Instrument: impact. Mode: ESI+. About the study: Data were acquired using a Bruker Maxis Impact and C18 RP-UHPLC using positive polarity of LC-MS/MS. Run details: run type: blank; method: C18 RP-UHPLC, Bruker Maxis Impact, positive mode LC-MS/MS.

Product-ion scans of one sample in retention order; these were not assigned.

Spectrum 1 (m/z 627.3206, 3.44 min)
m/z 415.9735 I 3
m/z 480.0001 I 4
m/z 542.0175 I 7
m/z 569.3055 I 3
m/z 622.0258 I 4
m/z 623.0230 I 3
m/z 624.0339 I 66
m/z 625.0396 I 10
m/z 627.3191 I 100

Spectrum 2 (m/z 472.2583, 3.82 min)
m/z 89.0600 I 5
m/z 133.0868 I 8
m/z 166.0902 I 5
m/z 469.2489 I 19
m/z 469.7474 I 10
m/z 470.2492 I 7
m/z 472.2572 I 100

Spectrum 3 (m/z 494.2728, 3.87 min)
m/z 133.0852 I 6
m/z 491.2610 I 9
m/z 491.7625 I 13
m/z 492.2671 I 5
m/z 494.2703 I 100

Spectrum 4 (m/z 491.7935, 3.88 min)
m/z 133.0878 I 100
m/z 144.0762 I 53

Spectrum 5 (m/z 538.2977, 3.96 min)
m/z 89.0596 I 4
m/z 133.0884 I 4
m/z 144.0737 I 3
m/z 535.2887 I 7
m/z 535.7841 I 6
m/z 538.2976 I 100

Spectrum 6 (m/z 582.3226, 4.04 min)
m/z 133.0867 I 4
m/z 579.3137 I 9
m/z 579.8110 I 7
m/z 580.3267 I 4
m/z 582.3234 I 100

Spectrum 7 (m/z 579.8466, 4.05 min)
m/z 89.0600 I 87
m/z 133.0847 I 100

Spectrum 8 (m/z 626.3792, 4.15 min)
m/z 394.9717 I 2
m/z 476.9968 I 2
m/z 477.9906 I 2
m/z 478.9925 I 3
m/z 540.0083 I 3
m/z 541.0082 I 10
m/z 542.0127 I 2
m/z 559.0170 I 4
m/z 622.0287 I 5
m/z 623.0320 I 100
m/z 624.0363 I 26

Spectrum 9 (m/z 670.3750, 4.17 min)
m/z 133.0874 I 7
m/z 144.0810 I 7
m/z 622.0308 I 19
m/z 667.3647 I 6
m/z 670.3745 I 100

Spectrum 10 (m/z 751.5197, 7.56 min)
m/z 751.5181 I 100

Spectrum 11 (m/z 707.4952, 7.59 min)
m/z 425.2861 I 10
m/z 426.2920 I 4
m/z 707.4926 I 100

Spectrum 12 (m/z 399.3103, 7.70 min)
m/z 115.9624 I 18
m/z 343.2208 I 5
m/z 399.3100 I 100

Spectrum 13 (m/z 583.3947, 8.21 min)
m/z 389.2592 I 5
m/z 558.0156 I 9
m/z 583.3923 I 100

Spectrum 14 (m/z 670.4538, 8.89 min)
m/z 311.2944 I 5
m/z 670.4556 I 100

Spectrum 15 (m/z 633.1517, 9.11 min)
m/z 184.8902 I 4
m/z 223.0643 I 7
m/z 224.0702 I 5
m/z 225.0494 I 5
m/z 227.0427 I 4
m/z 299.0623 I 6
m/z 301.0629 I 8
m/z 355.0659 I 10
m/z 356.0681 I 6
m/z 357.0694 I 13
m/z 361.0222 I 7
m/z 633.1525 I 100
